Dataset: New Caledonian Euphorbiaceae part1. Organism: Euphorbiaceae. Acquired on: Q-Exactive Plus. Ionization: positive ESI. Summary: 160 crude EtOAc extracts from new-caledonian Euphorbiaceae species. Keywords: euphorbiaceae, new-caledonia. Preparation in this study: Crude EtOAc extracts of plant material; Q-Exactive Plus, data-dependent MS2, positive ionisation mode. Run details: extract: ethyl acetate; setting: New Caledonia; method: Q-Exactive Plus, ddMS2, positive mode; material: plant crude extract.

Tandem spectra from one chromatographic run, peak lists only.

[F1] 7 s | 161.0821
[54.0345,15]
[66.0347,4]
[67.0297,6]
[68.0501,29]
[69.0454,5]
[79.0295,7]
[92.0499,14]
[93.0451,55]
[94.0402,4]
[94.0532,5]
[95.0607,23]
[96.0447,27]
[105.0601,4]
[108.0560,5]
[111.0556,6]
[111.1425,5]
[119.0606,24]
[120.0558,84]
[121.0637,36]
[134.0714,19]
[161.0823,100]

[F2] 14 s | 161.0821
[54.0345,9]
[68.0500,43]
[79.0295,13]
[92.0497,9]
[93.0451,55]
[95.0608,9]
[96.0445,24]
[108.0557,9]
[111.0560,8]
[119.0606,11]
[120.0558,97]
[121.0635,33]
[134.0706,8]
[161.0823,100]

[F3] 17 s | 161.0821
[54.0346,8]
[61.9953,4]
[64.8942,12]
[64.8970,10]
[64.9000,6]
[68.0500,28]
[79.0295,8]
[85.0405,5]
[92.0498,5]
[93.0450,61]
[95.0607,21]
[96.0448,19]
[107.0608,6]
[111.0558,5]
[119.0606,22]
[120.0558,83]
[121.0636,28]
[133.1021,4]
[134.0714,23]
[161.0820,100]

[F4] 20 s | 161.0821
[54.0345,4]
[68.0500,35]
[69.0455,13]
[79.0295,7]
[92.0498,6]
[93.0451,59]
[95.0607,13]
[96.0448,16]
[107.0606,4]
[108.0560,5]
[111.0554,5]
[119.0605,19]
[120.0559,82]
[121.0638,19]
[134.0712,15]
[161.0822,100]

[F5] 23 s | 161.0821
[68.0502,51]
[69.0452,7]
[77.9480,6]
[79.0298,9]
[93.0450,74]
[95.0609,11]
[96.0448,31]
[111.0554,7]
[119.0604,11]
[120.0558,94]
[121.0633,24]
[134.0712,14]
[161.0823,100]

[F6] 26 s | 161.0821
[54.0345,7]
[68.0501,41]
[79.0297,6]
[85.9688,5]
[92.0501,7]
[93.0451,64]
[95.0606,23]
[96.0447,32]
[111.0555,10]
[119.0604,23]
[120.0558,85]
[121.0635,26]
[134.0710,9]
[161.0822,100]

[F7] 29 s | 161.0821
[54.0346,11]
[56.0419,5]
[67.0293,11]
[68.0501,44]
[69.0451,8]
[79.0296,7]
[92.0497,11]
[93.0451,71]
[95.0606,10]
[96.0447,21]
[119.0605,27]
[120.0558,75]
[121.0633,31]
[134.0709,24]
[161.0821,100]

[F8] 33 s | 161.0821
[54.0346,10]
[68.0501,38]
[69.0454,6]
[79.0295,7]
[92.0496,7]
[93.0451,66]
[93.9253,4]
[95.0608,24]
[96.0446,27]
[108.0560,8]
[111.0554,5]
[119.0602,16]
[120.0557,98]
[121.0638,32]
[134.0715,20]
[156.9911,4]
[161.0821,100]

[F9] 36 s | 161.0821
[54.0346,12]
[68.0501,38]
[69.0453,9]
[79.0293,10]
[93.0450,70]
[95.0606,25]
[96.0448,35]
[107.0602,8]
[108.0561,5]
[111.0550,6]
[119.0606,12]
[120.0557,89]
[121.0633,32]
[134.0712,20]
[161.0820,100]

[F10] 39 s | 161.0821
[54.0345,11]
[68.0500,46]
[69.0452,8]
[79.0295,12]
[92.0501,7]
[93.0452,55]
[94.0527,8]
[95.0606,12]
[96.0450,10]
[110.0812,5]
[119.0603,24]
[120.0558,96]
[121.0638,24]
[134.0709,24]
[136.0497,6]
[161.0821,100]

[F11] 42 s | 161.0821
[54.0345,11]
[68.0501,43]
[79.0293,7]
[93.0452,57]
[95.0608,20]
[96.0448,9]
[111.0554,6]
[119.0605,23]
[119.9973,6]
[120.0556,75]
[121.0637,36]
[134.0712,10]
[161.0823,100]

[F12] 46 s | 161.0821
[54.0344,21]
[59.9492,5]
[64.0391,34]
[64.0430,35]
[67.0297,5]
[68.0500,46]
[72.8799,5]
[79.0294,10]
[92.0498,5]
[93.0451,80]
[95.0607,22]
[96.0447,20]
[111.0557,8]
[119.0609,20]
[120.0558,90]
[121.0636,34]
[134.0709,20]
[161.0822,100]

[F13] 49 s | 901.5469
[69.0702,5]
[473.1892,4]
[499.2108,23]
[500.2204,3]
[501.2328,4]
[517.2214,24]
[518.2271,5]
[527.2052,5]
[528.2103,2]
[529.2216,25]
[530.2256,4]
[535.2329,5]
[545.2161,100]
[546.2191,20]
[555.1996,8]
[562.2165,3]
[563.2258,5]
[573.2108,26]
[574.2137,4]
[577.2424,3]
[605.2367,13]
[606.2390,3]

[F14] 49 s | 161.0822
[54.0345,8]
[66.0344,4]
[67.0296,7]
[68.0500,26]
[69.0452,4]
[79.0295,17]
[80.0372,4]
[92.0499,6]
[93.0450,43]
[95.0607,13]
[96.0447,12]
[105.0700,4]
[107.0607,6]
[108.0559,5]
[111.0555,4]
[119.0604,12]
[120.0557,71]
[121.0636,49]
[133.0634,4]
[134.0712,25]
[135.0661,6]
[161.0820,100]

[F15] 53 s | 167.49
[61.0113,21]
[62.0191,8]
[62.9905,17]
[71.9299,11]
[72.9375,9]
[78.0139,30]
[79.0217,58]
[89.9403,6]
[90.9480,18]
[102.9480,5]
[114.9864,10]
[115.9840,8]
[116.9093,20]
[123.9916,7]
[124.9897,6]
[134.9197,100]
[134.9560,12]
[141.0160,5]
[143.9669,5]
[150.9510,20]
[152.9302,29]
[157.0108,27]

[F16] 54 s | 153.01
[61.0113,23]
[63.0071,24]
[70.9423,8]
[71.9299,11]
[72.9377,14]
[79.0218,56]
[90.9481,9]
[101.0137,39]
[109.0110,67]
[111.9686,11]
[114.0029,11]
[118.0163,11]
[122.9421,16]
[123.0083,100]
[125.0597,7]
[130.9667,9]
[134.9561,7]
[137.9287,11]
[141.0160,17]
[143.0339,16]
[148.9770,12]
[150.9510,12]

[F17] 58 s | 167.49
[61.0113,20]
[62.0191,5]
[62.9905,15]
[71.9298,12]
[72.9375,9]
[78.0139,24]
[79.0217,49]
[89.9402,7]
[90.9480,15]
[102.9480,6]
[107.9508,4]
[114.9864,7]
[116.9093,17]
[124.9897,4]
[134.9197,100]
[134.9559,9]
[139.0003,6]
[141.0161,5]
[143.9669,6]
[150.9508,12]
[152.9302,27]
[157.0108,39]

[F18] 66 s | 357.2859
[69.0704,2]
[96.0811,15]
[113.1076,5]
[114.0915,91]
[115.0754,2]
[115.0950,3]
[131.1178,32]
[153.0180,4]
[209.1646,22]
[210.1480,2]
[210.1676,2]
[226.1912,8]
[227.1751,100]
[228.1588,2]
[228.1785,4]
[244.2017,54]
[245.2042,3]
[322.2489,11]
[339.2750,13]
[340.2587,32]
[341.2634,3]
[357.2857,46]

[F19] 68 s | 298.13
[174.9510,7]
[175.9603,5]
[192.9619,62]
[193.9701,42]
[237.9592,6]
[252.9634,6]
[298.1258,100]

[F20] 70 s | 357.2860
[61.0112,2]
[65.0061,10]
[96.0811,14]
[113.1075,5]
[114.0914,98]
[131.1178,35]
[143.1183,1]
[153.0182,8]
[209.1647,22]
[210.1490,2]
[214.7905,1]
[226.1910,8]
[227.1752,100]
[227.1979,3]
[228.1785,2]
[244.2016,52]
[245.2050,2]
[322.2488,13]
[339.2755,14]
[340.2593,28]
[341.2620,3]
[357.2856,44]

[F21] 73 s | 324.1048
[81.0336,10]
[101.1197,2]
[162.0516,3]
[163.0385,75]
[197.9086,3]
[216.0736,3]
[224.0000,2]
[227.9637,2]
[228.9276,20]
[230.9066,3]
[243.2992,3]
[245.9302,10]
[246.9383,23]
[263.9408,23]
[294.1780,12]
[324.1046,100]

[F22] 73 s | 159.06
[55.9350,86]
[57.0341,30]
[63.9584,6]
[70.9583,5]
[72.9375,13]
[73.9454,8]
[88.9687,15]
[89.9401,6]
[90.9479,20]
[97.0078,8]
[106.9921,15]
[107.9505,16]
[113.9636,9]
[114.9714,13]
[117.9347,7]
[125.0024,21]
[125.9608,10]
[128.9505,100]
[132.9580,5]
[135.9451,50]
[146.9610,37]
[153.9556,21]

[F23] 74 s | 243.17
[67.0547,2]
[84.9601,2]
[85.0651,38]
[96.0809,2]
[102.0914,1]
[113.0597,29]
[113.1074,1]
[114.0913,100]
[115.0948,3]
[131.1177,13]
[140.0466,1]
[181.0489,1]
[208.1328,3]
[225.1591,1]
[243.1696,2]

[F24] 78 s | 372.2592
[62.0848,5]
[89.0600,100]
[107.1357,5]
[114.0908,5]
[127.9509,5]
[133.0856,34]
[220.8965,5]
[294.9541,21]
[324.0376,5]
[364.2669,5]

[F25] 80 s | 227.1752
[55.0549,3]
[83.0859,5]
[100.1123,100]
[101.1157,4]
[114.0913,1]
[117.1391,1]
[121.0650,1]
[139.0864,1]
[149.0595,2]
[167.0031,2]
[167.0701,10]
[177.0542,2]
[209.1647,13]
[210.1676,1]
[227.1750,7]

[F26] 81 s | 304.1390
[57.0340,3]
[60.0450,9]
[63.9667,13]
[63.9704,4]
[69.0341,10]
[69.0704,20]
[71.0860,10]
[81.0339,6]
[85.0288,70]
[86.0238,5]
[97.0287,48]
[99.0441,5]
[103.0392,7]
[109.0285,15]
[114.0916,17]
[127.0389,15]
[142.0862,100]
[156.1017,6]
[184.0967,85]
[185.0997,3]
[208.0960,15]
[250.1069,9]

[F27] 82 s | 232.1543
[55.0549,5]
[69.0705,4]
[73.0653,2]
[83.0497,2]
[96.0812,5]
[97.0650,3]
[101.0600,5]
[114.0915,100]
[115.0757,3]
[115.0947,4]
[132.1019,17]
[214.1436,26]
[215.1461,2]

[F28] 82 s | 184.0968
[55.0548,1]
[58.0295,1]
[60.0450,18]
[67.0548,1]
[69.0704,100]
[70.0736,2]
[79.0218,2]
[86.0240,18]
[95.0495,11]
[97.0653,4]
[98.9757,2]
[113.9640,2]
[123.0441,10]
[124.0476,1]
[138.0909,7]
[140.0470,6]
[155.0703,2]
[156.1022,5]
[156.9756,4]
[160.9169,2]
[160.9516,2]
[184.0967,24]

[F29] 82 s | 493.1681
[178.1244,2]
[205.0468,100]
[206.0508,4]
[266.0753,12]
[493.1679,5]

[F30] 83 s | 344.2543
[55.0548,2]
[64.0519,6]
[69.0704,2]
[89.0602,5]
[96.0811,6]
[101.0599,2]
[113.1075,2]
[114.0914,100]
[115.0948,3]
[131.1178,19]
[133.0856,2]
[181.0492,2]
[214.1436,3]
[226.1913,2]
[227.1751,37]
[228.1591,12]
[244.2017,13]
[326.2432,15]
[327.2265,13]
